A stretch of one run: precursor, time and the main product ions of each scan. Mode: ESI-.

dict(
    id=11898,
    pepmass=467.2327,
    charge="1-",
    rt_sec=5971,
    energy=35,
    Mz=np.array([213.0358,383.1577,405.4783,422.7291,431.5157,449.3149,450.3299,451.4017]),
    i=np.array([1,1,1,2,1,100,25,3])
)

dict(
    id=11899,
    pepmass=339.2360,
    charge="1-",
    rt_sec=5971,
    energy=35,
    Mz=np.array([183.0109,183.9916,197.0742,211.1486,226.1864,265.2261,295.3323,311.3090,321.3206,323.3060]),
    i=np.array([100,9,9,5,5,12,16,5,91,8])
)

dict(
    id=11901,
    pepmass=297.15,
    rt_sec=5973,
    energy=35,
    Mz=np.array([182.9781,184.0735,197.0568,197.9854,212.0795,226.1362,233.2711,237.2093,253.2374,279.2744]),
    i=np.array([100,14,5,4,4,2,6,3,89,34])
)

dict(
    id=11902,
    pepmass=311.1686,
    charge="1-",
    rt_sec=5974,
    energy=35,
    Mz=np.array([169.9519,182.9680,184.0029,196.9911,198.0936,239.2693,249.3153,253.0537,267.2995,293.2018]),
    i=np.array([5,100,20,11,8,6,3,3,5,16])
)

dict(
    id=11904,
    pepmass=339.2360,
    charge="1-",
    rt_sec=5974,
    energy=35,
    Mz=np.array([183.0422,183.9764,197.0599,265.1793,271.2983,275.2468,295.2490,311.2427,321.1837,323.2304]),
    i=np.array([73,10,6,14,7,8,12,5,100,6])
)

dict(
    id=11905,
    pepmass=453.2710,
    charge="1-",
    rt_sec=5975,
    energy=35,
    Mz=np.array([200.9444,295.2320,367.8683,395.3162,407.3225,417.2142,435.2532,439.3296]),
    i=np.array([2,1,1,2,100,1,10,2])
)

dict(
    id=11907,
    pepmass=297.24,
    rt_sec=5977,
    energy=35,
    Mz=np.array([169.9513,182.9761,184.0320,197.0813,198.0360,212.0787,225.2003,233.2597,253.2286,279.2563]),
    i=np.array([3,100,15,5,3,4,15,5,84,44])
)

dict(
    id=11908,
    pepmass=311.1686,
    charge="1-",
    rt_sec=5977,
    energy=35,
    Mz=np.array([170.0931,182.9678,183.9939,196.9734,198.0426,212.0532,239.1097,247.3046,267.2694,293.2307]),
    i=np.array([2,100,18,9,5,4,4,9,4,12])
)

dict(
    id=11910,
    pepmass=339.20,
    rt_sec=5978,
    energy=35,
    Mz=np.array([169.9466,182.9457,184.1118,197.0030,225.0695,226.2184,265.2839,295.3055,321.1841,323.2918]),
    i=np.array([6,88,11,7,7,4,21,21,100,17])
)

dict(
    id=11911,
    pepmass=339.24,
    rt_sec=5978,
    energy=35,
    Mz=np.array([170.0246,182.9831,184.0421,196.9896,225.8815,239.0258,265.2637,295.2783,321.2999,323.3211]),
    i=np.array([9,89,18,3,5,5,14,16,100,9])
)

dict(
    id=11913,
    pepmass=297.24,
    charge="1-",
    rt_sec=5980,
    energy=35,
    Mz=np.array([182.9996,183.9203,197.0562,198.0212,212.1031,225.2403,233.2480,237.2122,253.3038,279.2348]),
    i=np.array([100,10,5,4,4,15,6,5,87,41])
)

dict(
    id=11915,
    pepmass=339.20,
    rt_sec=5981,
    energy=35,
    Mz=np.array([182.9989,184.0114,197.0955,198.0775,265.2264,275.2900,295.2088,311.2618,321.3018,323.3301]),
    i=np.array([100,11,13,4,28,9,18,5,100,20])
)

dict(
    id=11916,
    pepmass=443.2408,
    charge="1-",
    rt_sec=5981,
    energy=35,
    Mz=np.array([293.0302,353.2027,355.4066,357.2055,387.3649,389.3868,390.7962,397.2377,399.2808,425.2823]),
    i=np.array([11,26,10,11,100,45,15,10,15,44])
)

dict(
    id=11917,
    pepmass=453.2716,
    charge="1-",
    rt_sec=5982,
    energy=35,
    Mz=np.array([200.9025,325.3910,391.6953,395.4731,407.4126,408.7022,415.2146,434.3531,435.2932,439.3611]),
    i=np.array([2,1,3,2,100,3,2,2,13,3])
)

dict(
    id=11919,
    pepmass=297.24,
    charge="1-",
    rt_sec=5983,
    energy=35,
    Mz=np.array([170.0589,182.9607,184.0892,196.9789,198.0743,212.0651,225.2394,233.2620,237.1902,253.2806]),
    i=np.array([5,97,15,2,5,2,11,5,2,100])
)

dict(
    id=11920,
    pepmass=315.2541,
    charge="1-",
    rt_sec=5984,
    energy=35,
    Mz=np.array([199.9347,201.2377,206.8012,231.0031,235.2658,244.0541,271.0668,274.0530,296.2322,297.2979]),
    i=np.array([1,1,1,2,1,1,6,3,2,100])
)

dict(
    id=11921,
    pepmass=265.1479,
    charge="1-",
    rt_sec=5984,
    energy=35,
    Mz=np.array([79.7757,96.8639,97.8304,248.1488]),
    i=np.array([1,100,6,4])
)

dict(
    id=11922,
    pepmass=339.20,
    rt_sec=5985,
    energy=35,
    Mz=np.array([170.0151,183.0053,184.0937,197.0164,265.2347,275.3408,276.9777,295.2432,321.2960,323.3152]),
    i=np.array([7,100,12,9,24,6,7,9,89,11])
)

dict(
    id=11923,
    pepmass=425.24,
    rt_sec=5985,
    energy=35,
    Mz=np.array([349.1769,357.4027,363.2089,366.2024,380.3467,381.4669,389.3897,406.4035,407.2437,408.6633]),
    i=np.array([13,13,31,13,18,18,31,40,100,13])
)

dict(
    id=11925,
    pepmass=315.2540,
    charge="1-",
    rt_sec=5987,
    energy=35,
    Mz=np.array([190.9319,217.2475,248.1483,253.2747,255.1971,269.3191,279.1791,297.2654]),
    i=np.array([1,1,1,100,2,1,2,74])
)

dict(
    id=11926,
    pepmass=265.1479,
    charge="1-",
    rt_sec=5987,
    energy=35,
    Mz=np.array([96.8913,97.9078,202.1786,223.1729,238.1766,241.2692,248.0613,249.1562]),
    i=np.array([100,7,3,1,2,1,2,3])
)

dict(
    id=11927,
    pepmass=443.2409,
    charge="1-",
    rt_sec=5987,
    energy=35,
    Mz=np.array([293.2053,353.3137,363.1454,369.7477,387.3420,388.3944,389.4792,391.3991,425.3041,426.4606]),
    i=np.array([11,15,17,14,100,29,12,10,20,9])
)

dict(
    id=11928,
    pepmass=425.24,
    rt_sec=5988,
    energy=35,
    Mz=np.array([152.8409,327.2307,337.3596,365.4490,379.4096,380.6808,381.4350,387.4242,407.3240,410.0205]),
    i=np.array([6,5,10,6,8,14,24,6,100,8])
)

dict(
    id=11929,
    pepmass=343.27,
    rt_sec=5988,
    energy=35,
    Mz=np.array([221.2651,228.9074,249.3051,271.2179,283.2543,299.1242,300.2562,311.3582,325.3170,327.2543]),
    i=np.array([3,4,4,10,3,9,4,5,100,8])
)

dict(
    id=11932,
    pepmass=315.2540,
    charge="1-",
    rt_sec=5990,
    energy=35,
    Mz=np.array([253.2633,255.3146,257.2048,269.1355,270.9191,297.2563,298.0712]),
    i=np.array([100,2,2,1,4,68,2])
)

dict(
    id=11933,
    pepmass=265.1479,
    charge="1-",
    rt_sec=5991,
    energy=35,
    Mz=np.array([96.8831,97.8773,98.9854,220.1646,238.0212]),
    i=np.array([100,10,2,1,1])
)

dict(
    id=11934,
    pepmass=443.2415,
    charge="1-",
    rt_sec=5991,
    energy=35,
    Mz=np.array([241.2543,335.3200,353.3726,363.3012,382.4355,387.4165,389.4031,398.6971,406.4391,425.3404]),
    i=np.array([9,12,19,17,12,100,10,12,10,14])
)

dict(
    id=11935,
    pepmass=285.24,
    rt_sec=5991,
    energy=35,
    Mz=np.array([191.2389,211.1680,221.1766,225.1925,241.2646,267.0829,268.0248,269.1914]),
    i=np.array([1,1,1,3,18,100,13,7])
)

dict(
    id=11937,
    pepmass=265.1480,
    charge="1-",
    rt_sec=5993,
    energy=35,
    Mz=np.array([96.8701,247.0253,265.1506]),
    i=np.array([100,2,1])
)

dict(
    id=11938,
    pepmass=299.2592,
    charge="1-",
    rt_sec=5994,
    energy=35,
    Mz=np.array([143.1219,185.0929,199.2457,226.2352,235.2420,237.1156,253.3112,255.2654,281.3033,283.1935]),
    i=np.array([5,11,12,2,4,4,57,38,100,8])
)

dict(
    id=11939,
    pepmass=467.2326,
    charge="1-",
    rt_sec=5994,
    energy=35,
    Mz=np.array([423.0155,449.3031,450.3693,451.4331]),
    i=np.array([2,100,25,5])
)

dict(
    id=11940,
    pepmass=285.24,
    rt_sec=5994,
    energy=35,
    Mz=np.array([213.1371,223.1553,225.2308,239.2557,241.2462,244.0350,249.0732,267.1051,268.0233,269.1830]),
    i=np.array([3,5,3,13,8,3,2,100,15,7])
)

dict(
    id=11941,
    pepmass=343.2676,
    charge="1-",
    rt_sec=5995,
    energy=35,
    Mz=np.array([192.9764,255.2902,265.0716,269.0499,271.2999,299.2319,300.1570,311.2942,325.2516,327.2527]),
    i=np.array([5,4,5,6,11,8,7,9,100,9])
)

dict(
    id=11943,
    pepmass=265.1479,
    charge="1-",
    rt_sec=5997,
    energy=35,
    Mz=np.array([79.9144,146.9281,165.1037,191.2034,218.9725,221.1725,221.8631,223.0493,238.9925,246.8846]),
    i=np.array([28,14,22,27,35,37,12,100,9,9])
)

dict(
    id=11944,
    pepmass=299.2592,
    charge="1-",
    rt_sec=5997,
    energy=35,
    Mz=np.array([171.1867,184.8612,199.2007,225.1758,253.3143,254.2959,255.2921,263.2621,280.2472,281.2715]),
    i=np.array([8,15,7,10,54,27,24,12,16,100])
)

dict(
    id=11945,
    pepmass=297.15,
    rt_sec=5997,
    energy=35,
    Mz=np.array([183.0376,184.0357,196.9642,198.0908,212.1070,225.2234,233.2515,237.1044,253.2231,279.3022]),
    i=np.array([82,14,4,3,4,19,4,5,100,51])
)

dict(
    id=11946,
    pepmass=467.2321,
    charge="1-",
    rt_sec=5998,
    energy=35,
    Mz=np.array([194.9837,423.3634,449.3039,450.3986,451.2764]),
    i=np.array([1,2,100,31,3])
)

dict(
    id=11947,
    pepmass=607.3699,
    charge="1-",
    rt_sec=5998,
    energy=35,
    Mz=np.array([439.3781,527.4738,547.6212,549.6697,561.0347,563.3775,571.1363,579.4005,589.1981,603.8879]),
    i=np.array([37,36,49,40,44,47,67,34,100,43])
)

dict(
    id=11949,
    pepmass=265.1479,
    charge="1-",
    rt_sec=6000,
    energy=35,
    Mz=np.array([79.8757,134.8515,175.1352,196.8829,220.2803,221.0422,236.8388,247.0845]),
    i=np.array([100,26,11,8,20,47,65,76])
)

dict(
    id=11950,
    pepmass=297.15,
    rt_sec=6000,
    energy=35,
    Mz=np.array([170.0088,182.9638,184.0222,196.9791,197.9521,212.1608,225.2693,237.1926,253.2511,279.2576]),
    i=np.array([4,84,16,6,5,2,17,5,100,48])
)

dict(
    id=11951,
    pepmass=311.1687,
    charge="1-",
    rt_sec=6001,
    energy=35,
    Mz=np.array([170.0009,182.9610,184.0346,197.0876,198.0460,211.9451,225.1310,226.0826,267.2328,293.3195]),
    i=np.array([5,100,18,7,5,4,4,3,6,13])
)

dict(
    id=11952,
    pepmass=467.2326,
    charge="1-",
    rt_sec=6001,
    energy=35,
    Mz=np.array([423.3482,449.3033,450.3227,451.3487,452.4274]),
    i=np.array([2,100,29,2,1])
)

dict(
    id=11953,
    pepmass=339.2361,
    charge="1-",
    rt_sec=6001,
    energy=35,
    Mz=np.array([170.0298,183.0267,184.1260,197.0526,239.1343,265.2846,295.3482,300.7385,321.2950,323.3291]),
    i=np.array([10,84,11,10,5,22,14,4,100,13])
)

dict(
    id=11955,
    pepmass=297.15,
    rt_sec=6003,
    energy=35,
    Mz=np.array([170.0054,182.9933,183.9940,198.0529,212.0536,225.1983,233.2842,237.2647,253.2813,279.2599]),
    i=np.array([3,81,16,3,3,17,5,4,100,48])
)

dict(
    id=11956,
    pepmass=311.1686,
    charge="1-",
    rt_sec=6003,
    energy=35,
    Mz=np.array([169.9717,182.9597,184.0780,197.0915,198.0387,225.1694,239.2416,247.1620,267.2001,293.3268]),
    i=np.array([5,100,15,13,8,5,4,6,9,17])
)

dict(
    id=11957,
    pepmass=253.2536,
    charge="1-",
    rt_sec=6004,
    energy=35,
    Mz=np.array([84.9121,164.9287,176.8588,191.1977,209.1402,211.1507,223.2384,235.2922,237.2476,247.2762]),
    i=np.array([4,2,2,3,11,7,10,34,100,2])
)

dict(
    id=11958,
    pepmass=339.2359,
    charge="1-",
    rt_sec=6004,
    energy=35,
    Mz=np.array([183.0614,184.0268,184.9935,197.0663,265.3143,275.2878,295.2168,321.3199,322.3490,323.2993]),
    i=np.array([100,13,5,8,12,11,8,65,5,6])
)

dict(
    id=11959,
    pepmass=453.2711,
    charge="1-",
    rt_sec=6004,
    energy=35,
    Mz=np.array([200.8712,265.2245,407.3265,409.4825,410.3813,415.2840,417.0523,435.1982]),
    i=np.array([1,1,100,3,1,2,2,13])
)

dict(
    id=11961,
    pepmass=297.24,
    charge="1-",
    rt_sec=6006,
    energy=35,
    Mz=np.array([182.9611,184.0326,197.1701,198.1702,212.0176,225.2315,233.2855,237.2489,253.2607,279.2346]),
    i=np.array([82,10,3,5,3,18,3,3,100,45])
)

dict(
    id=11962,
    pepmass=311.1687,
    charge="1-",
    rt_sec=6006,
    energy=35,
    Mz=np.array([169.8964,183.0339,184.0426,197.0533,198.0590,211.1059,239.2614,247.2234,267.3218,293.2480]),
    i=np.array([5,100,16,13,5,3,6,8,6,13])
)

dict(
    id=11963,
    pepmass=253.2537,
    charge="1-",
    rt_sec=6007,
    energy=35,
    Mz=np.array([84.8683,112.8632,179.0409,192.8263,195.1916,209.1634,211.1692,225.2228,235.2516,237.1731]),
    i=np.array([3,5,3,2,2,17,4,71,44,100])
)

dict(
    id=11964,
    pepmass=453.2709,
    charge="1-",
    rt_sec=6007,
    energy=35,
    Mz=np.array([381.3047,407.3531,408.7770,409.4095,435.2258]),
    i=np.array([1,100,2,2,9])
)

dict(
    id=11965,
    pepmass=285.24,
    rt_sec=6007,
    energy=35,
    Mz=np.array([204.8152,211.0356,225.1246,226.9556,239.2257,241.2269,267.0898,268.0797,269.2061,270.1871]),
    i=np.array([1,2,3,1,11,7,100,20,3,1])
)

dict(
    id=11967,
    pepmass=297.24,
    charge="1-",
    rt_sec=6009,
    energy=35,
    Mz=np.array([170.0244,182.9755,184.0426,197.1304,198.0402,225.2003,233.2339,237.2079,253.2412,279.2657]),
    i=np.array([4,87,12,3,4,13,4,4,100,46])
)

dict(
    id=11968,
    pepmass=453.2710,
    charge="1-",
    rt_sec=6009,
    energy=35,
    Mz=np.array([407.4174,409.5022,417.4370,434.9019]),
    i=np.array([100,3,1,3])
)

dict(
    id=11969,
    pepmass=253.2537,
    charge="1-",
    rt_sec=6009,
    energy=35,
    Mz=np.array([85.1052,185.1209,193.0614,194.9098,207.1863,209.1484,211.1494,225.2498,235.2807,237.2963]),
    i=np.array([5,4,4,6,5,20,5,89,28,100])
)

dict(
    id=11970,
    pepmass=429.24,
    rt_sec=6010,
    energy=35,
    Mz=np.array([326.3416,339.3978,341.3627,343.3146,357.4252,384.7326,385.6613,401.4887,410.3329,411.3743]),
    i=np.array([33,100,98,18,29,22,27,17,25,67])
)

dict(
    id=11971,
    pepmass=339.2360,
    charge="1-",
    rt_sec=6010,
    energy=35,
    Mz=np.array([170.0011,182.9779,184.0409,196.9973,253.2065,265.1902,295.1964,311.2289,321.2610,323.3243]),
    i=np.array([12,100,12,6,5,21,13,8,93,13])
)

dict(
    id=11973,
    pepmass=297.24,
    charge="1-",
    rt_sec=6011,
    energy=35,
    Mz=np.array([182.9995,184.0363,196.9905,198.0931,212.1238,225.1811,233.2757,237.2182,253.2383,279.2552]),
    i=np.array([83,14,2,6,4,11,4,3,100,43])
)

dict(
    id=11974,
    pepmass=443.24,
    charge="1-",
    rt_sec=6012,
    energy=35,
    Mz=np.array([337.2739,353.2595,363.3329,387.3959,388.4583,389.3684,399.2740,407.2820,424.3523,425.3336]),
    i=np.array([14,33,33,100,18,17,11,16,14,32])
)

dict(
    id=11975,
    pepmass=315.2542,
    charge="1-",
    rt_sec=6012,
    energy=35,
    Mz=np.array([221.1367,231.0318,253.2697,257.2452,271.2812,281.3428,287.1635,297.2694,299.2373]),
    i=np.array([1,1,100,1,4,1,1,71,1])
)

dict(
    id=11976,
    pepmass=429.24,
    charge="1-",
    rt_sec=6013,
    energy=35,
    Mz=np.array([263.2641,281.2376,325.3163,339.3489,341.3798,343.2605,355.2931,384.6964,387.2429,411.0952]),
    i=np.array([21,12,10,98,100,9,15,7,7,58])
)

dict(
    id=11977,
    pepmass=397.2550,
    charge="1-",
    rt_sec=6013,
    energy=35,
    Mz=np.array([187.1817,325.3402,335.3106,339.3904,343.2322,351.3812,353.1344,354.0045,377.3932,379.4251]),
    i=np.array([10,30,16,15,94,100,74,10,8,65])
)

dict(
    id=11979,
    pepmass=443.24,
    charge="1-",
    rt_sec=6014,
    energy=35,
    Mz=np.array([335.2460,337.3170,353.2159,363.4388,387.3423,388.4033,389.4077,399.3152,407.3540,425.2387]),
    i=np.array([28,20,51,37,100,18,23,47,28,40])
)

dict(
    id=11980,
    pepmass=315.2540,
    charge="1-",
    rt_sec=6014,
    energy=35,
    Mz=np.array([154.9787,235.2219,253.3004,255.3105,257.1585,271.2861,272.8980,281.2219,297.2410]),
    i=np.array([1,1,100,3,1,4,1,1,96])
)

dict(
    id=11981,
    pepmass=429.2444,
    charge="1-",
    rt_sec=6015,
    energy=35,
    Mz=np.array([325.2342,339.3785,341.4117,343.3054,355.3330,359.6536,385.0792,387.2007,410.6624,411.4624]),
    i=np.array([12,86,100,7,11,9,6,10,39,46])
)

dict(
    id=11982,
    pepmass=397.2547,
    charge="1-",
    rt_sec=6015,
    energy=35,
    Mz=np.array([239.0709,243.0146,309.1512,325.3910,339.3502,353.4266,359.4224,361.3528,378.4442,379.3382]),
    i=np.array([9,10,7,87,43,41,12,13,11,100])
)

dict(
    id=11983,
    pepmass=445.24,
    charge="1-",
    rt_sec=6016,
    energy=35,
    Mz=np.array([339.3423,353.3501,355.3936,381.0476,388.4009,399.1331,401.3258,407.3639,409.3390,427.2639]),
    i=np.array([45,90,35,49,55,39,100,33,41,100])
)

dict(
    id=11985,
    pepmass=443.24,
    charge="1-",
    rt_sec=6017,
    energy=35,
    Mz=np.array([335.3490,337.2071,353.3442,355.2761,363.2480,387.3667,388.6711,407.2721,424.3399,425.2914]),
    i=np.array([26,11,61,10,37,100,11,26,17,36])
)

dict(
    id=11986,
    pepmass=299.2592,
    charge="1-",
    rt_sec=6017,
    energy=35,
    Mz=np.array([183.1777,185.0692,199.1578,225.2221,227.2775,237.2751,254.2578,255.3022,263.2750,283.2540]),
    i=np.array([16,47,17,36,20,18,100,71,24,21])
)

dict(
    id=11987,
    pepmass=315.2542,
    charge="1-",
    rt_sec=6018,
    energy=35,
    Mz=np.array([225.2302,230.8772,235.0833,237.2935,253.2748,255.2322,257.0083,269.3095,271.2596,297.3317]),
    i=np.array([2,2,2,1,100,2,2,1,1,97])
)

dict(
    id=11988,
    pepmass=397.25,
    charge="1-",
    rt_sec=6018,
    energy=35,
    Mz=np.array([267.3276,298.1917,335.3844,339.3445,343.4107,351.3671,353.4097,355.3000,361.0755,379.3045]),
    i=np.array([9,8,7,31,100,72,42,6,16,82])
)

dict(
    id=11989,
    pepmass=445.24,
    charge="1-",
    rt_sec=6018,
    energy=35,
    Mz=np.array([277.3376,353.3329,355.4065,371.0025,388.3455,389.3554,399.3815,401.2139,407.4280,427.3818]),
    i=np.array([50,100,76,57,93,94,48,80,49,87])
)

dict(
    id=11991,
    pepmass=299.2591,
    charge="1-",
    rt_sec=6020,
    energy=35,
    Mz=np.array([184.0768,184.9980,186.0163,199.0825,227.1545,253.2343,263.1714,280.2406,281.2311,283.0705]),
    i=np.array([6,20,4,13,5,69,16,11,100,7])
)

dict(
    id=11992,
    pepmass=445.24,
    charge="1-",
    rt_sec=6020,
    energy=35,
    Mz=np.array([319.3926,335.3234,353.3540,363.2999,381.0601,398.3139,401.2548,409.4054,413.2184,427.3830]),
    i=np.array([26,31,76,25,46,26,100,36,23,31])
)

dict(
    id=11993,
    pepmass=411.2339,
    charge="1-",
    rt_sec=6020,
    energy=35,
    Mz=np.array([339.3716,349.4202,353.0403,357.3553,365.3490,366.4193,367.2677,392.3688,393.3185,395.2193]),
    i=np.array([100,18,8,60,12,8,24,53,80,8])
)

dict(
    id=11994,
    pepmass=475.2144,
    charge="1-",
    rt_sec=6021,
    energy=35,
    Mz=np.array([152.9624,391.0964,401.4259,403.2575,421.1104,431.3722,432.2076,457.1536,458.4625,459.4377]),
    i=np.array([19,21,18,45,17,63,24,100,16,36])
)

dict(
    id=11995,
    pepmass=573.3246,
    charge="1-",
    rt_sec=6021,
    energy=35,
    Mz=np.array([519.4838,529.3434,535.1078,537.0980,555.3769]),
    i=np.array([100,1,1,4,4])
)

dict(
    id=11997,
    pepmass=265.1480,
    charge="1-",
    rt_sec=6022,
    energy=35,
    Mz=np.array([177.1239,179.0771,195.1228,197.0410,202.8126,206.9969,213.0716,221.1230,223.1124,247.0811]),
    i=np.array([6,8,4,18,5,5,5,41,27,100])
)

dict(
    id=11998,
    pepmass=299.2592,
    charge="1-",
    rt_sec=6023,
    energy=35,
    Mz=np.array([114.9041,182.9929,185.0849,227.2480,237.1907,253.2905,255.2896,263.1137,281.2867,283.2047]),
    i=np.array([8,9,19,16,9,74,44,18,100,16])
)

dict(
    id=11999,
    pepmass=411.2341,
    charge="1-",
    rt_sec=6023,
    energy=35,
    Mz=np.array([331.1692,339.3174,349.3136,357.3386,367.2184,375.1875,390.2335,392.2943,393.4065,395.1709]),
    i=np.array([6,100,23,41,25,10,9,79,56,9])
)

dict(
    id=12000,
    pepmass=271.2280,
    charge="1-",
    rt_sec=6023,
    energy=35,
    Mz=np.array([169.1733,199.0198,209.1507,223.1906,227.1971,228.8582,235.1345,243.2263,253.2780,255.2247]),
    i=np.array([5,7,12,10,30,4,5,3,100,13])
)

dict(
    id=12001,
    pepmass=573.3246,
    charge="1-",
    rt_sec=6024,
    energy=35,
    Mz=np.array([367.2585,387.3069,519.5071,527.2212,529.2520,536.2866,537.4452,554.6174,555.5289]),
    i=np.array([1,1,100,4,2,1,3,5,3])
)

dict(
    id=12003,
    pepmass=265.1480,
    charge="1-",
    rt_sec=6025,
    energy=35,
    Mz=np.array([96.9115,221.2400,247.0272]),
    i=np.array([100,3,6])
)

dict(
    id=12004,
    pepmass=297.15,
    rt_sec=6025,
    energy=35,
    Mz=np.array([169.9488,182.9853,183.9717,197.0531,198.0602,212.1640,225.1859,253.2830,279.3324,281.1847]),
    i=np.array([2,64,9,3,5,2,4,100,38,2])
)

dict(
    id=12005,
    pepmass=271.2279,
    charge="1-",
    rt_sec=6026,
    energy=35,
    Mz=np.array([225.1890,227.1469,253.1905]),
    i=np.array([100,2,9])
)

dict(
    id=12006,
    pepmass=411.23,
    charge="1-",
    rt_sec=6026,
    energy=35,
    Mz=np.array([263.0940,266.9764,339.3657,349.4053,357.3972,367.3747,375.4011,392.3628,393.3545,395.1910]),
    i=np.array([6,5,100,18,51,23,10,76,70,7])
)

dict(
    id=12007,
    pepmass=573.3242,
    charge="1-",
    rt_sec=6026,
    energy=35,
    Mz=np.array([519.5145,529.0891,535.6511,555.4854]),
    i=np.array([100,1,2,4])
)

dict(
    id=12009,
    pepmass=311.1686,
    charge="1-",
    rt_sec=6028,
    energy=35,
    Mz=np.array([169.9838,182.9654,184.0097,197.0588,197.9670,225.0304,239.1849,247.2645,267.2286,293.2502]),
    i=np.array([3,100,17,12,4,4,4,6,6,17])
)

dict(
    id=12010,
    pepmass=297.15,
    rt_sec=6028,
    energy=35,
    Mz=np.array([170.0303,182.9781,183.9575,198.0497,211.9865,225.1600,233.2283,239.0525,253.2446,279.2518]),
    i=np.array([3,49,6,5,1,3,2,1,100,35])
)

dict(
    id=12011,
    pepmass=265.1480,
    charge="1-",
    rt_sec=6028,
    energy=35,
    Mz=np.array([96.8703,203.0533,207.1463,211.0455,219.1627,221.1304,223.1651,237.0324,247.1404,249.0492]),
    i=np.array([100,1,3,2,1,4,2,3,6,3])
)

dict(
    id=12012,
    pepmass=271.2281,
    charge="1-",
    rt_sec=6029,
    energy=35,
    Mz=np.array([225.2111,227.1326,253.1887,255.1463]),
    i=np.array([100,2,9,2])
)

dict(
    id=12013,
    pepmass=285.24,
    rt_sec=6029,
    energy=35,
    Mz=np.array([181.0678,211.1060,223.2351,225.1622,241.1852,249.2018,267.0643,268.0029,269.1845]),
    i=np.array([1,1,4,3,10,2,100,12,2])
)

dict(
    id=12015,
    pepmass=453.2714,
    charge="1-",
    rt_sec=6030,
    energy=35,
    Mz=np.array([407.3353,435.1369]),
    i=np.array([100,6])
)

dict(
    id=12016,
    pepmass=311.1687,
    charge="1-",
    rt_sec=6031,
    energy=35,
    Mz=np.array([170.0560,182.9654,184.0381,197.0339,198.0573,212.0040,225.2439,249.2513,267.3014,293.2781]),
    i=np.array([4,100,15,12,5,4,4,4,7,13])
)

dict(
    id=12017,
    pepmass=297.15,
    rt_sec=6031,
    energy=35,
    Mz=np.array([170.0040,182.9641,184.0312,198.0730,225.1822,233.2398,237.1263,239.1555,253.2351,279.2132]),
    i=np.array([2,55,8,7,4,3,2,2,100,35])
)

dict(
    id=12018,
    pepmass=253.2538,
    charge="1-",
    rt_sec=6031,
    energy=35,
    Mz=np.array([79.9572,113.1203,193.1515,197.1546,209.1121,210.1835,211.0191,235.2420,237.1700,238.2023]),
    i=np.array([1,1,3,3,11,1,5,25,100,1])
)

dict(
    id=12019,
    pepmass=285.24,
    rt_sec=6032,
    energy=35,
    Mz=np.array([92.9287,223.1275,225.1621,239.2236,240.1726,241.1673,255.3080,267.1105,267.9851,269.1734]),
    i=np.array([2,7,4,8,1,10,1,100,11,5])
)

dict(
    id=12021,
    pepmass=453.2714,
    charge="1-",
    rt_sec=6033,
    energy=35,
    Mz=np.array([407.3304,409.4152,434.6864,435.3411]),
    i=np.array([100,1,2,5])
)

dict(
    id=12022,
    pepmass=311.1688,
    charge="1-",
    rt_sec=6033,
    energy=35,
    Mz=np.array([169.9373,182.9774,183.9901,197.0152,198.1098,225.1421,239.1780,247.1960,267.3125,293.2846]),
    i=np.array([6,100,18,15,6,3,7,7,9,13])
)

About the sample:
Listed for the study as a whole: food metagenome, blank sample
MS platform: LTQ-FT (Thermo Fisher Scientific)
Run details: food: Yogurt; organism: food metagenome
Project: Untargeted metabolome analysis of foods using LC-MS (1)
